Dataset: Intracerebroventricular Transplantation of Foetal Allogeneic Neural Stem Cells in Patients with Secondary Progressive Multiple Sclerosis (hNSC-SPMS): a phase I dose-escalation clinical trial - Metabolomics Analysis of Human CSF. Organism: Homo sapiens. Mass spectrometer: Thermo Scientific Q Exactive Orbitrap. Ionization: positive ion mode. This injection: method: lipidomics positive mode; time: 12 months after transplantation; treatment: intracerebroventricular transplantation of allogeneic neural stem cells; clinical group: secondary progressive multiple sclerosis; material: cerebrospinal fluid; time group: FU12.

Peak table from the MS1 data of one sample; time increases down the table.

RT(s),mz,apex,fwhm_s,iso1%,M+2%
65,465.1097,7.0e4,6,-,-
65,431.0857,4.5e4,10,-,-
65,407.1012,4.3e4,6,-,-
65,448.0995,4.1e4,9,-,-
65,195.1227,3.9e4,36,-,-
65,128.1070,3.6e4,65,-,-
65,487.2799,3.4e4,10,-,-
65,331.1879,3.2e4,7,-,-
65,153.1021,2.8e4,37,-,-
65,218.1065,2.7e4,36,-,-
65,156.1019,2.6e4,40,-,-
65,489.1460,2.6e4,8,-,-
65,348.0388,2.0e4,21,-,-
66,309.2058,1.8e5,8,-,-
66,227.1057,7.4e4,80,-,-
66,303.0772,3.4e4,26,-,-
66,290.2687,3.0e4,27,-,-
66,262.1495,2.6e4,19,-,-
66,286.0783,2.5e4,19,-,-
66,265.1680,2.3e4,21,-,-
66,489.2243,2.0e4,16,-,-
66,319.0551,1.7e4,12,-,-
68,318.2999,6.7e4,10,-,-
68,200.9965,3.9e4,35,-,-
68,671.2172,2.9e4,40,-,-
69,274.2737,9.0e4,14,-,-
70,334.1156,2.6e5,7,-,-
70,359.0561,1.5e5,15,-,-
70,419.0646,1.1e5,7,-,-
70,137.7193,8.1e4,10,-,-
70,327.2526,7.2e4,24,-,-
70,342.0711,4.7e4,42,-,-
70,200.0229,3.6e4,52,-,-
72,267.0341,2.7e5,6,-,-
72,266.0867,2.7e5,7,-,-
72,253.0159,2.4e5,6,-,-
72,133.0133,2.1e5,7,-,-
72,140.0017,2.1e5,94,-,-
72,171.0314,1.6e5,5,-,-
72,291.0557,1.3e5,6,-,-
72,268.0888,1.3e5,9,-,-
72,271.0651,1.2e5,7,-,-
72,413.0608,1.1e5,7,-,-
72,166.0515,1.1e5,67,-,-
72,265.0190,9.8e4,7,-,-
72,272.0475,9.0e4,7,-,-
72,176.9848,8.7e4,6,-,-
72,234.0066,8.6e4,5,-,-
72,438.6155,8.4e4,7,-,-
72,273.0271,6.0e4,6,-,-
72,333.0847,5.6e4,12,-,-
72,184.0454,5.3e4,56,-,-
72,154.0862,3.8e4,36,-,-
72,670.2421,3.5e4,14,-,-
72,183.0978,3.5e4,56,-,-
72,345.0846,3.5e4,5,-,-
73,286.0993,2.9e5,9,-,-
73,192.0910,2.7e5,5,-,-
73,230.9980,2.6e5,6,-,-
73,284.0289,2.6e5,7,-,-
73,152.0235,2.6e5,5,-,-
73,266.9980,2.5e5,6,-,-
73,194.0298,2.2e5,5,-,-
73,153.0032,2.2e5,5,-,-
73,287.0965,2.1e5,9,-,-
73,251.0027,2.1e5,5,-,-
73,208.0310,2.1e5,7,-,-
73,472.1024,2.0e5,5,-,-
73,303.0548,2.0e5,6,-,-
73,170.0340,1.9e5,6,-,-
73,288.0782,1.9e5,7,-,-
73,192.9794,1.9e5,7,-,-
73,153.0207,1.9e5,5,-,-
73,193.0501,1.7e5,5,-,-
73,177.1258,1.7e5,7,-,-
73,254.0138,1.6e5,6,-,-
73,253.9962,1.6e5,7,-,-
73,270.0675,1.6e5,7,-,-
73,194.0473,1.6e5,5,-,-
73,289.0758,1.5e5,7,-,-
73,473.0991,1.5e5,5,-,-
73,487.0783,1.5e5,5,-,-
73,308.0251,1.4e5,6,-,-
73,433.0624,1.2e5,5,-,-
73,449.0495,1.1e5,6,-,-
73,290.0574,1.1e5,7,-,-
73,134.6399,1.1e5,7,-,-
73,208.0397,9.9e4,9,-,-
73,235.1177,9.1e4,5,-,-
73,247.0117,8.5e4,6,-,-
73,286.0089,8.1e4,6,-,-
73,291.0378,7.8e4,7,-,-
73,345.1017,6.7e4,7,-,-
73,447.1641,6.7e4,7,-,-
73,178.4757,6.6e4,6,-,-
73,327.1467,6.5e4,6,-,-
73,273.0445,5.9e4,7,-,-
73,268.0661,5.2e4,5,-,-
73,485.2725,4.4e4,25,-,-
73,344.0878,4.4e4,7,-,-
73,166.0543,4.3e4,56,-,-
73,268.0340,4.3e4,6,-,-
73,762.1782,4.1e4,18,-,-
73,199.0753,3.5e4,52,-,-
74,435.0547,2.8e5,6,26,-
74,473.0808,1.2e5,5,-,-
74,361.0072,1.1e5,5,-,-
74,397.2922,1.0e5,13,-,-
74,455.2531,7.8e4,7,-,-
74,397.2005,7.4e4,11,-,-
74,237.0791,6.7e4,10,-,-
74,533.1377,5.5e4,5,-,-
74,449.0778,3.7e4,7,-,-
74,743.2387,3.4e4,30,-,-
74,596.2229,3.3e4,55,-,-
75,373.2943,2.0e5,9,22,-
75,390.3208,1.7e5,6,-,-
75,411.2499,1.3e5,6,-,-
75,431.3473,1.0e5,9,-,-
75,265.2521,7.3e4,14,-,-
75,331.1225,4.1e4,7,-,-
75,239.1488,3.5e4,33,-,-
75,271.2263,3.4e4,24,-,-
75,130.1590,3.0e4,46,-,-
77,168.1020,4.3e4,61,-,-
77,140.9856,4.2e4,51,-,-
78,251.1636,6.8e4,34,-,-
78,313.1432,5.2e4,27,-,-
78,228.1593,4.7e4,64,-,-
78,249.0013,3.8e4,15,-,-
79,328.3207,1.1e5,10,-,-
79,249.1845,5.3e4,8,-,-
79,349.0003,4.5e4,14,-,-
79,461.2890,3.9e4,28,-,-
79,248.0048,3.6e4,11,-,-
79,540.1466,3.2e4,5,-,-
79,331.0042,2.7e4,11,-,-
79,156.1018,2.7e4,8,-,-
79,297.2422,2.6e4,14,-,-
80,389.0155,4.8e4,15,-,-
80,335.1249,4.4e4,16,-,-
80,597.1999,4.1e4,60,-,-
80,290.2686,3.7e4,15,-,-
80,243.1188,3.2e4,9,-,-
80,649.1229,2.6e4,9,-,-
80,193.0946,2.4e4,5,-,-
80,642.2092,2.4e4,11,-,-
82,241.0358,5.3e4,15,-,-
82,179.0762,3.6e4,14,-,-
82,198.9888,2.9e4,10,-,-
82,228.2321,2.6e4,14,-,-
82,420.3312,2.1e4,8,-,-
83,496.3392,1.8e5,6,-,-
83,486.0944,1.0e5,8,-,-
83,314.3412,8.7e4,9,-,-
83,326.0932,8.0e4,70,-,-
83,596.2019,6.6e4,57,-,-
83,171.1490,4.9e4,65,-,-
83,204.9932,3.8e4,13,-,-
83,221.0868,3.8e4,14,-,-
83,183.0114,2.3e4,6,-,-
83,319.0549,2.2e4,6,-,-
84,228.1956,8.1e4,66,-,-
84,158.1175,3.5e4,65,-,-
84,202.0558,2.9e4,11,-,-
84,305.1090,2.8e4,15,-,-
84,185.1283,2.5e4,10,-,-
84,160.0453,2.4e4,10,-,-
85,186.0792,2.3e5,109,-,-
85,539.1282,1.2e5,5,-,-
85,279.1589,7.4e4,50,-,-
85,367.0699,5.6e4,15,-,-
85,205.0858,4.1e4,27,-,-
85,322.9895,3.7e4,13,-,-
85,377.1956,3.4e4,14,-,-
85,218.0324,3.0e4,10,-,-
85,167.1541,2.6e4,10,-,-
87,219.0300,5.6e4,32,-,-
87,303.0770,3.6e4,15,-,-
87,527.3190,2.6e4,9,-,-
88,561.1099,2.3e5,6,37,-
88,556.1540,2.0e5,4,53,-
88,521.1176,2.0e5,5,43,-
88,447.0988,1.9e5,10,40,-
88,161.0657,1.5e5,133,-,-
88,487.0927,1.4e5,10,-,-
88,597.1807,1.4e5,6,49,-
88,577.0837,1.2e5,5,-,-
88,522.3548,1.2e5,5,-,-
88,669.2202,1.0e5,78,51,-
88,488.0926,7.5e4,10,-,-
88,465.1096,6.8e4,6,-,-
88,503.0656,5.9e4,8,-,-
88,482.1357,5.9e4,5,-,-
88,264.1719,3.8e4,15,-,-
88,265.1677,3.8e4,14,-,-
88,451.0578,3.4e4,8,-,-
88,126.0914,3.1e4,13,-,-
88,482.4049,3.0e4,5,-,-
88,503.1066,2.7e4,13,-,-
89,422.1328,2.1e5,5,-,-
89,303.2524,1.6e5,6,-,-
89,385.2430,1.5e5,5,-,-
89,146.1174,3.8e4,14,-,-
89,284.9721,3.1e4,14,-,-
89,346.1258,2.9e4,11,-,-
89,396.0696,2.8e4,5,-,-
90,618.1008,1.9e5,9,46,-
90,397.2924,1.2e5,15,-,-
90,257.2108,5.5e4,10,-,-
92,632.1523,2.2e5,5,50,-
92,133.0127,1.6e5,7,-,-
92,263.1336,6.2e4,46,-,-
92,201.0627,4.8e4,19,-,-
92,374.2978,4.5e4,15,-,-
93,545.1198,2.7e5,5,-,-
93,511.1865,2.6e5,5,-,-
93,248.9861,1.9e5,5,-,-
93,267.9975,1.4e5,6,-,-
93,463.4081,1.3e5,6,-,-
93,344.0872,1.1e5,10,-,-
93,538.1976,1.1e5,10,-,-
93,324.9856,1.0e5,8,-,-
93,147.0624,9.9e4,5,-,-
93,177.1018,8.9e4,7,-,-
93,172.1331,8.6e4,182,-,-
93,401.1664,7.9e4,7,-,-
94,230.9979,2.9e5,10,-,-
94,308.0254,2.8e5,6,-,-
94,177.1257,2.7e5,9,-,-
94,192.9793,2.7e5,9,-,-
94,359.0623,2.6e5,10,-,-
94,193.0500,2.4e5,6,-,-
94,125.1005,2.1e5,9,-,-
94,253.0162,2.1e5,10,-,-
94,270.0679,2.0e5,9,-,-
94,268.0886,1.9e5,10,-,-
94,134.6398,1.7e5,10,-,-
94,289.0757,1.7e5,10,-,-
94,208.0398,1.7e5,10,-,-
94,253.9962,1.6e5,7,-,-
94,371.3015,1.6e5,7,-,-
94,254.0138,1.6e5,8,-,-
94,345.0670,1.4e5,10,-,-
94,438.6146,1.3e5,9,-,-
94,269.9774,1.3e5,9,-,-
94,194.0704,1.2e5,10,-,-
94,271.0655,1.2e5,10,-,-
94,178.4756,1.2e5,10,-,-
94,234.0067,1.2e5,6,-,-
94,268.0342,1.1e5,6,-,-
94,286.0087,1.1e5,10,-,-
94,206.0443,1.0e5,6,-,-
94,176.9849,9.8e4,7,-,-
94,329.0352,9.1e4,7,-,-
94,247.0118,9.1e4,9,-,-
94,327.1467,8.6e4,10,-,-
94,291.0378,8.3e4,11,-,-
94,462.8568,7.5e4,7,-,-
94,134.0211,7.5e4,7,-,-
94,272.0476,6.4e4,9,-,-
94,150.7315,6.3e4,5,-,-
94,437.2720,6.3e4,26,-,-
94,231.9799,5.8e4,7,-,-
94,273.0269,5.6e4,6,-,-
95,331.1053,2.9e5,16,-,-
95,252.1482,2.7e5,10,-,-
95,235.1178,1.9e5,7,-,-
95,265.0186,1.5e5,10,-,-
95,255.1075,1.4e5,16,-,-
95,345.1016,1.2e5,10,-,-
95,704.2110,9.8e4,87,-,-
95,354.2843,9.8e4,97,-,-
95,159.0326,9.7e4,47,-,-
95,526.3158,9.7e4,42,-,-
95,339.0924,7.9e4,6,-,-
95,172.0132,7.7e4,5,-,-
95,345.0849,7.2e4,11,-,-
95,308.1160,7.1e4,13,-,-
95,273.0447,6.1e4,10,-,-
95,208.0819,5.8e4,6,-,-
95,203.0762,5.8e4,22,-,-
95,254.1273,5.6e4,10,-,-
95,483.1360,5.3e4,12,-,-
95,146.1538,4.9e4,15,-,-
95,417.1086,4.3e4,7,-,-
96,357.0499,2.6e5,16,24,23
96,382.0436,1.7e5,10,-,-
96,295.1751,1.1e5,8,-,-
96,370.9056,9.8e4,7,-,-
96,632.1900,5.6e4,6,-,-
96,417.0327,5.5e4,16,-,-
96,283.2627,5.1e4,17,-,-
98,373.2941,2.6e5,15,-,-
98,449.0787,2.5e5,7,-,-
98,357.2996,2.3e5,16,36,-
98,435.0544,1.7e5,7,-,-
98,361.0069,1.5e5,6,-,-
98,431.3473,1.2e5,13,-,-
98,411.2501,1.1e5,5,-,-
98,339.2886,1.1e5,15,-,-
98,326.9650,1.0e5,10,-,-
98,533.1383,9.8e4,5,-,-
98,448.1846,9.2e4,5,-,-
98,473.0812,8.9e4,6,-,-
98,489.0576,8.4e4,7,-,-
98,451.0751,6.6e4,11,-,-
99,589.3266,2.1e5,4,-,-
99,390.3204,1.9e5,7,-,-
99,482.1361,1.5e5,7,-,-
99,531.2734,1.3e5,4,-,-
99,401.0750,1.1e5,13,-,-
99,471.0598,1.0e5,11,-,-
99,344.9760,9.5e4,10,-,-
99,265.2521,8.5e4,15,-,-
99,434.0634,4.9e4,9,-,-
99,158.9723,3.8e4,15,-,-
100,483.2711,4.2e4,11,-,-
101,170.1174,9.3e4,177,-,-
101,344.9844,5.1e4,10,-,-
101,596.2227,3.8e4,9,-,-
101,158.1174,3.6e4,7,-,-
101,418.2218,3.5e4,7,-,-
101,670.2418,3.5e4,7,-,-
103,387.3099,1.8e5,7,-,-
103,613.1461,1.0e5,5,-,-
103,262.9812,9.5e4,10,-,-
103,263.1337,5.0e4,9,-,-
103,482.4043,3.9e4,7,-,-
103,187.1440,3.0e4,6,-,-
104,635.1284,2.8e5,6,41,37
104,595.1363,1.4e5,6,-,-
104,651.1018,1.4e5,5,-,-
104,596.1363,1.0e5,5,52,-
104,337.0749,9.8e4,11,-,-
104,614.1453,7.0e4,9,-,-
104,264.1719,4.6e4,7,-,-
104,367.0702,4.1e4,5,-,-
104,303.0773,3.9e4,6,-,-
105,447.0997,1.6e5,10,38,27
105,542.1026,9.4e4,9,-,-
105,341.3051,7.2e4,9,-,-
105,186.9952,5.0e4,6,-,-
105,297.2783,4.8e4,5,-,-
105,269.2472,4.3e4,10,-,-
105,206.0272,3.7e4,7,-,-
105,255.2315,3.3e4,5,-,-
106,496.3397,2.1e5,9,-,-
106,314.3413,1.8e5,7,-,-
106,539.1276,1.4e5,4,-,-
106,173.1283,7.0e4,88,-,-
106,228.1957,6.9e4,10,-,-
106,241.0358,5.3e4,11,-,-
106,154.0860,3.7e4,12,-,-
106,228.2320,3.1e4,7,-,-
108,413.2750,2.3e5,5,-,-
108,522.1177,1.2e5,11,-,-
108,523.1152,8.2e4,4,-,-
108,198.2043,5.7e4,18,-,-
109,345.0672,1.5e5,17,-,-
109,268.9970,1.5e5,12,-,-
109,221.0846,8.2e4,14,-,-
109,194.0472,7.0e4,9,-,-
109,218.1064,4.4e4,12,-,-
110,371.3040,2.8e5,4,-,-
110,267.9978,1.5e5,11,-,-
110,441.2249,6.1e4,15,-,-
111,522.3551,1.3e5,9,-,-
111,705.2107,6.3e4,12,-,-
111,210.1203,4.9e4,20,-,-
111,200.9962,3.3e4,9,-,-
112,422.1332,1.7e5,11,-,-
112,632.1521,1.5e5,9,-,-
112,419.2617,7.4e4,54,-,-
112,225.1596,4.1e4,11,-,-
114,288.0787,2.5e5,9,-,-
114,252.1481,2.3e5,10,-,-
114,253.0163,2.1e5,11,-,-
114,153.0207,2.0e5,6,-,-
114,270.0681,1.7e5,11,-,-
114,208.0397,1.7e5,13,-,-
114,433.0834,1.7e5,9,-,-
114,170.0340,1.7e5,7,-,-
114,385.2428,1.6e5,6,-,-
114,342.0536,1.5e5,9,-,-
114,303.2527,1.5e5,11,-,-
114,253.9963,1.4e5,5,-,-
114,289.0759,1.3e5,13,-,-
114,270.9749,1.2e5,11,-,-
114,329.0353,1.2e5,13,-,-
114,271.0654,1.2e5,12,-,-
114,254.0139,1.2e5,9,-,-
114,438.6161,1.1e5,10,-,-
114,143.0550,9.8e4,28,-,-
114,248.9817,8.3e4,10,-,-
114,272.0473,8.1e4,6,-,-
115,212.0805,2.7e5,7,-,-
115,303.0549,2.6e5,7,-,-
115,230.9805,2.5e5,6,-,-
115,230.9979,2.4e5,7,-,-
